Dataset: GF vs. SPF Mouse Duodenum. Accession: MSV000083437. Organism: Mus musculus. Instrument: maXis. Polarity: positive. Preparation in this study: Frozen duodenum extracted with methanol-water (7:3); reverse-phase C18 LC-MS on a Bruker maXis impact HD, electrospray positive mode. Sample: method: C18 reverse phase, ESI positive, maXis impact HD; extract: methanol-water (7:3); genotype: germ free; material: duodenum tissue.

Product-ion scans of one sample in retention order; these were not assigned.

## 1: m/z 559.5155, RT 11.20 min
Peak m/z,height
162.0506,92
162.9984,106
168.0699,65
172.9837,81
177.0122,58
183.0586,68
184.8867,77
188.0245,64
209.1097,55
211.0400,59
216.9254,68
220.9550,102
225.8275,65
238.0142,63
242.9928,69
282.2739,88
284.8216,67
326.9613,85
333.0060,61
358.2238,64
375.2543,59
388.2220,89
411.2672,56
421.2178,72
445.2354,69
457.2698,54
489.7502,54
502.3903,92
511.4031,69
515.3143,56
521.4005,73
541.3416,64
543.4294,75
557.4272,109
557.5001,69
559.5167,999

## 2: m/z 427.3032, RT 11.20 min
Peak m/z,height
107.9627,100
137.0925,100
155.0723,85
163.1481,122
165.0898,85
171.0076,81
176.0667,71
176.1300,94
191.1007,83
195.0644,114
195.0922,90
203.1252,132
215.0265,116
226.9534,155
245.1107,88
256.8151,75
259.1267,100
263.2388,85
267.1232,73
268.0955,65
292.9534,124
303.2252,65
307.1876,75
374.0461,63
383.8672,85
384.0152,85
385.1698,150
385.2081,104
399.2623,114
410.4453,94
421.4684,69
424.5142,85
425.2901,77
425.3542,65
425.4731,142
427.3011,999

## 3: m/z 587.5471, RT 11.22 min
Peak m/z,height
82.9419,77
90.9737,53
133.0656,77
158.1293,63
162.0519,63
182.9616,64
192.8964,69
202.8644,58
226.9425,53
226.9848,53
237.0703,66
282.2836,76
294.9366,68
313.0191,63
327.0616,67
328.9229,55
336.9240,67
344.9843,62
371.1220,66
379.9239,66
394.2373,61
403.0761,95
415.1864,56
421.2303,55
421.3496,55
429.2916,71
441.1923,68
454.2351,56
485.2992,71
486.3595,86
501.4590,86
508.3332,94
530.3665,59
533.3049,56
558.8098,86
587.5466,999

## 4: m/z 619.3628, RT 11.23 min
Peak m/z,height
80.9481,86
165.0859,92
181.1191,109
192.0305,124
196.8646,96
198.8611,133
216.9327,131
226.9529,86
240.9271,99
242.2897,129
259.1744,103
284.8175,105
313.1774,94
331.1836,122
344.9215,90
348.8757,90
385.1843,92
414.3484,88
429.2766,135
432.7736,86
452.1785,99
482.4657,88
485.3474,103
493.7037,111
499.3690,88
534.8071,101
553.3908,105
558.1520,109
573.3489,217
574.3783,105
616.5711,114
617.2729,94
617.3924,114
617.4433,122
617.5199,88
619.3683,999

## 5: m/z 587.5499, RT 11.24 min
Peak m/z,height
82.9440,108
90.9780,82
133.0936,87
177.1132,66
179.9872,93
184.8844,67
188.9228,74
203.0945,86
215.1465,87
216.1390,73
216.9263,79
218.1103,79
226.9490,131
256.9400,58
258.1139,61
261.0669,61
289.2167,83
303.1497,61
315.7942,57
317.1061,67
319.0879,65
353.1710,145
360.9652,66
421.2433,65
433.2094,104
444.3854,66
464.9972,60
477.2897,77
509.6983,58
533.0360,60
543.8062,65
552.8504,73
565.3962,71
574.3881,66
582.7028,61
587.5491,999

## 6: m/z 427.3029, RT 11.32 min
Peak m/z,height
90.9751,100
94.8987,141
131.0857,125
132.9861,114
135.0018,91
158.9637,133
163.0027,114
165.0894,83
176.0569,85
179.1059,118
184.8892,168
209.1308,127
221.0003,100
232.0938,112
259.0895,93
260.9775,89
275.2096,110
319.0531,112
342.3882,96
366.2309,96
368.3338,91
368.4368,93
370.9939,104
372.1626,93
383.1838,87
383.3706,104
385.2255,106
386.2601,100
392.2764,116
401.3442,91
420.8951,83
423.3251,102
425.1430,108
425.3012,108
425.3749,104
427.3056,999

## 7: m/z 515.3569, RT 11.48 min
Peak m/z,height
109.1041,103
128.9593,122
184.8915,139
190.8733,110
200.8713,157
208.9034,127
209.0874,181
210.9426,106
218.1135,167
254.9907,122
262.9462,143
273.1158,103
283.2676,127
290.8046,101
302.8144,155
307.1607,118
315.0142,150
322.7990,118
337.2466,103
341.1530,101
352.9622,129
371.1887,118
377.0174,141
377.3301,150
397.2642,153
400.8500,139
408.7891,132
411.2928,108
449.1421,148
469.3285,155
470.3238,106
470.3799,132
512.5120,143
513.4665,108
513.5250,110
515.3522,999

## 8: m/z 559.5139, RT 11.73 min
Peak m/z,height
86.9820,103
90.9786,126
117.9060,145
120.0003,126
121.1003,112
150.8952,110
173.0178,114
177.0653,141
184.8895,228
190.9250,112
201.0906,129
213.0143,112
216.9219,103
217.0807,95
218.1276,107
226.2191,95
226.9618,116
232.9659,95
264.2678,375
281.0431,101
286.9624,95
302.8195,135
314.8406,118
328.9775,99
336.9866,116
342.9756,110
357.1376,95
395.2293,114
412.1791,107
430.9485,139
501.3842,124
504.8353,124
515.3118,272
552.5177,112
557.3315,97
559.5140,999

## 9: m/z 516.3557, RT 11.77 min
Peak m/z,height
106.9695,227
111.0497,286
118.9704,236
139.0945,178
160.0275,205
176.0671,241
178.0692,227
181.9470,201
184.8890,295
186.0373,250
200.8623,236
208.9287,201
211.0142,241
218.9621,174
242.8434,210
242.9403,227
244.8340,223
244.8557,192
256.8153,192
278.9276,192
284.8079,232
286.8243,286
316.1858,232
327.2994,236
352.9127,178
358.1413,196
369.0117,178
392.1095,321
401.1754,219
469.3080,268
469.5469,178
471.3005,196
471.3405,263
514.3438,201
514.4295,219
516.3578,999

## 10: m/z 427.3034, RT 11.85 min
Peak m/z,height
96.9268,91
114.0145,85
148.9334,56
158.9669,129
162.9959,72
176.0641,60
178.1036,66
183.0722,66
184.8949,67
185.8882,85
191.8985,76
206.8965,78
220.9994,95
221.0821,59
226.9527,78
231.0250,114
232.0898,66
244.9210,59
269.1349,69
281.1996,79
283.1430,64
288.9483,54
291.9643,111
295.1590,66
308.8833,72
310.8288,54
358.1469,92
366.1533,107
366.9220,62
367.3350,63
381.2705,56
382.1750,57
383.2367,81
425.3241,79
425.3558,82
427.3019,999

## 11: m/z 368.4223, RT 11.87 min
Peak m/z,height
80.9480,163
116.1017,126
123.1188,77
134.1063,73
149.1539,91
176.0625,62
183.1837,95
184.1735,70
193.0592,64
200.8591,106
203.1784,82
215.1807,139
230.1402,82
232.8137,84
255.0942,71
268.2579,126
279.9770,93
286.9887,93
324.3250,353
325.3251,108
326.3321,79
329.1751,77
350.3399,80
366.6776,62
368.4229,999

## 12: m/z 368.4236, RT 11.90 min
Peak m/z,height
90.9756,89
91.0571,134
95.0849,102
106.0461,71
107.8469,65
109.1095,110
128.0619,108
135.1189,65
144.0898,80
147.1217,78
155.1836,106
161.1281,91
173.1300,123
176.0639,117
181.0790,84
185.1704,106
203.1760,89
213.2258,130
215.1837,106
215.2421,112
229.1914,115
259.2417,99
278.6948,87
286.0938,87
308.1148,67
311.0808,95
321.7235,78
323.1978,125
324.3280,456
324.9620,50
325.3242,240
349.1320,106
350.3267,125
368.4242,999

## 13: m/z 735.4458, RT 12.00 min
Peak m/z,height
87.0410,117
133.0883,108
135.0008,115
215.1629,104
216.9189,159
226.9436,101
270.9765,152
275.0163,101
281.1054,131
291.2234,147
310.9225,145
320.8642,131
328.8610,122
330.2358,106
346.9988,113
355.0695,145
371.1558,120
375.2224,106
382.1777,143
385.1524,140
407.2888,94
430.3405,120
432.1114,94
433.2857,134
474.2911,104
476.2499,140
480.1186,127
500.9819,94
528.4308,94
531.1990,99
603.0276,113
681.6861,104
697.1404,104
698.9576,99
733.4672,136
735.4473,999

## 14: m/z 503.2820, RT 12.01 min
Peak m/z,height
71.9927,132
106.9653,170
115.9585,121
120.9844,100
162.0456,149
189.0071,102
196.0263,102
216.9196,98
245.1295,91
248.0294,84
250.2508,144
252.8803,125
267.3151,135
271.1443,153
297.1123,86
306.1852,146
320.8581,88
337.0887,114
351.0852,86
353.2301,137
353.2563,91
375.1852,130
399.2363,121
399.2824,135
402.9650,149
415.2317,102
420.6854,93
457.2751,223
461.0782,146
465.7854,167
473.2024,146
493.9165,181
496.2032,142
500.4454,88
501.3787,98
503.2852,999

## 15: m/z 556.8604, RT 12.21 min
Peak m/z,height
89.0596,770
145.0887,677
162.0508,552
176.0564,759
195.1008,552
195.1369,718
203.1242,541
205.0679,541
216.7822,572
216.9210,999
217.9457,645
226.9486,999
240.0768,541
247.0226,552
252.9596,520
266.8251,583
270.9734,510
272.9642,510
283.8987,520
298.3714,677
327.9186,510
337.0927,593
350.7988,603
353.8920,666
354.8987,510
371.1689,603
391.9918,728
400.2128,697
418.9886,520
419.8748,531
421.2242,635
428.3776,645
429.2668,552
553.4296,739
554.8458,562
555.0254,708

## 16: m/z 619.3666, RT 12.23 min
Peak m/z,height
107.9731,144
117.0937,156
148.9821,110
163.1001,151
184.8950,142
191.0625,120
206.8892,115
209.0754,132
223.8783,122
226.9583,127
243.9422,134
247.2069,107
256.9939,137
278.9178,110
280.9999,142
284.2615,149
311.1866,134
315.2041,107
315.2288,134
319.1799,161
329.0894,161
331.1120,117
383.0113,120
414.9606,132
428.2253,107
430.2557,190
455.7838,164
485.3528,115
491.9573,110
501.3934,107
515.3199,127
573.4017,134
579.0466,110
616.5880,171
617.4175,110
619.3676,999

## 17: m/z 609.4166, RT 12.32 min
Peak m/z,height
87.0469,113
89.0579,119
90.9829,115
134.9971,83
148.9145,111
158.9653,123
169.0202,125
175.9724,119
176.0655,264
198.8677,138
200.9503,96
203.1231,128
236.9888,128
239.0958,121
267.9533,91
273.9478,115
282.2747,140
285.0101,117
310.2974,91
327.0919,113
328.9749,87
371.2502,94
372.1661,85
394.7446,100
415.9868,100
421.2456,111
441.2446,100
489.0001,94
521.9200,130
529.0103,100
557.2206,102
566.7916,108
591.3681,87
607.3824,106
607.5444,130
609.4160,999

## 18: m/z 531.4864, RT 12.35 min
Peak m/z,height
90.9767,286
122.9828,75
135.0041,98
159.9654,90
162.0506,96
162.9926,90
180.8955,73
183.0676,76
184.8915,99
185.0579,83
189.0134,104
216.0168,99
219.0955,73
226.9517,88
239.0838,104
241.0457,85
283.1677,72
293.9935,73
295.1501,80
302.8322,75
311.1878,73
329.1159,93
345.2116,81
363.7776,73
406.7906,73
413.1944,85
444.8098,94
444.9943,75
465.2856,75
488.8029,101
489.8142,78
491.2803,73
492.5413,83
513.2421,72
529.3675,96
531.4891,999

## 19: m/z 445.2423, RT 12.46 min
Peak m/z,height
73.1020,100
90.9761,110
107.9715,125
118.0598,102
151.1059,123
176.0620,92
184.8930,73
200.8632,114
206.8946,119
208.9613,77
216.9206,100
295.1911,96
299.1628,52
312.1178,123
319.0320,69
332.8662,71
333.0621,83
341.1867,50
342.2007,58
343.1280,69
345.1858,87
385.2101,71
387.2024,90
388.0830,104
394.8596,133
399.2359,83
399.8882,75
400.2435,223
401.2488,58
412.3019,90
441.4539,79
443.2943,117
443.3327,139
445.2419,999

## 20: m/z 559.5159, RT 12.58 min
Peak m/z,height
88.0833,113
90.9779,137
134.0357,100
158.9613,230
184.8982,115
216.9204,180
216.9672,143
217.0287,126
218.9221,113
223.8908,98
226.9508,293
255.9345,98
258.2453,98
258.8238,126
269.9910,124
282.2950,130
296.8633,95
323.1564,121
327.0776,117
352.9624,117
354.8883,117
357.2315,108
365.7819,121
389.0818,100
405.9808,115
428.9837,137
465.9972,93
477.1298,93
491.1345,98
515.2837,102
516.0782,113
544.2429,124
544.5443,130
556.4279,132
557.5914,145
559.5204,999

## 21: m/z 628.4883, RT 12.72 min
Peak m/z,height
90.9740,129
107.9733,106
158.9609,106
176.0592,87
184.8845,91
216.9252,129
218.9185,108
232.9027,116
233.2061,142
242.9036,121
244.8438,118
254.8922,99
285.9940,140
292.2775,131
294.8490,100
301.1768,118
325.2144,102
333.1629,95
337.8563,133
343.1862,87
352.9919,129
359.2226,95
369.1805,85
371.2498,129
403.1096,97
423.3489,87
425.0930,106
425.1996,85
460.9810,102
483.0484,102
542.0093,97
560.0107,87
560.4984,999
561.5077,387
562.5011,95
625.3865,108

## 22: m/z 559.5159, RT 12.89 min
Peak m/z,height
120.0001,148
120.9864,208
134.0120,99
135.0034,127
158.0119,112
158.9651,103
162.9982,120
167.7941,99
179.9039,86
184.8904,125
184.9780,114
206.9563,92
208.9055,125
210.0505,97
216.9225,208
226.9482,241
256.1273,105
256.2610,163
288.1451,97
302.8166,114
357.1521,103
357.2047,114
390.9762,95
415.3324,103
421.2314,118
433.6840,122
457.2653,90
472.3330,95
513.3563,103
515.3143,273
516.2835,103
518.0104,101
518.9700,116
557.3494,101
557.4358,161
559.5143,999

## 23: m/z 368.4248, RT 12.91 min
Peak m/z,height
82.9404,40
91.0499,39
93.0697,38
96.9212,38
98.9158,24
107.9630,34
107.9878,33
134.0218,19
148.9848,31
183.1842,48
184.8842,38
185.1685,42
242.1021,44
242.3062,27
254.0932,27
264.3277,34
281.9109,20
324.3275,101
325.3291,53
325.3577,72
349.3118,44
368.4236,999

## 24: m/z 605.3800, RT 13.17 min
Peak m/z,height
96.9189,121
99.0796,166
106.9653,117
150.9756,147
162.0430,109
175.9559,126
176.0667,152
178.1327,176
200.9516,545
206.8906,109
208.8998,128
226.9530,212
264.8506,109
264.9314,124
300.8621,131
306.8880,131
324.9765,147
332.9661,112
344.9363,131
370.8390,109
371.1951,140
400.8248,150
404.9224,107
445.3318,114
457.2655,117
459.2655,133
487.3205,138
536.2704,126
537.3969,999
537.4680,162
538.3940,335
539.4134,238
563.0002,140
603.4039,445
603.5002,128
605.3868,112

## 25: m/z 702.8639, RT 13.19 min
Peak m/z,height
90.9758,47
132.9833,44
137.0019,54
158.9602,159
175.0318,46
184.0702,94
216.9226,43
216.9519,48
226.9505,999
227.9566,58
228.9535,153
232.0596,44
243.9400,56
271.1149,68
288.9459,44
294.9331,110
296.8623,51
313.8608,56
342.9462,44
362.9249,172
364.8803,53
369.9938,43
371.7855,44
399.1753,59
412.9503,73
430.9136,177
447.8149,53
514.7633,49
537.3948,56
568.8931,47
652.9542,58
664.9611,57
676.4619,46
698.6292,48
699.6541,57
702.8652,50

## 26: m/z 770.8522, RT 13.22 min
Peak m/z,height
90.9759,66
120.9912,61
158.9641,201
184.0678,78
195.0038,61
200.9782,86
226.9508,999
231.0014,69
242.9253,70
270.9812,66
294.9373,115
313.9811,64
351.9170,75
352.9059,73
354.9141,64
359.9915,64
361.2712,77
362.9257,304
362.9803,82
364.7632,69
367.1704,74
368.9208,66
371.1667,82
372.9868,64
430.9136,260
498.8914,157
498.9267,69
503.3500,86
514.8725,69
538.4285,69
550.7492,73
566.7957,67
582.8037,64
682.3594,70
727.4569,64
768.5086,64
